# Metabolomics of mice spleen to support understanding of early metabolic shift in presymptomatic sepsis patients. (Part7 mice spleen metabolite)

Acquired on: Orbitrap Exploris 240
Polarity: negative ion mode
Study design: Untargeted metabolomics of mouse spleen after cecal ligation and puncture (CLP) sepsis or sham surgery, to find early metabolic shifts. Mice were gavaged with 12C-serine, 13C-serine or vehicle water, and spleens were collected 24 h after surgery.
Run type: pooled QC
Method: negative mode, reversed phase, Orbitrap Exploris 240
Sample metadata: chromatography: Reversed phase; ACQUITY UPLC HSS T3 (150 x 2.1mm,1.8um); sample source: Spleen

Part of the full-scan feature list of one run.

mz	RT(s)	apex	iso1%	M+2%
68.996	827	1.1e6	-	-
68.996	834	1.1e6	-	-
145.931	837	3.2e6	-	-
145.931	847	3.3e6	-	-
125.873	848	1.5e6	-	-
68.996	848	1.1e6	-	-
68.996	853	1.1e6	-	-
68.996	864	1.3e6	-	-
145.931	866	2.9e6	-	-
412.192	866	1.2e6	27	5
68.996	868	1.4e6	-	-
68.996	870	1.3e6	-	-
68.996	872	1.3e6	-	-
129.936	876	1.3e6	-	-
145.931	877	3.0e6	-	-
68.996	880	1.1e6	-	-
145.931	881	2.7e6	-	-
68.996	887	1.1e6	-	-
145.931	896	2.8e6	-	-
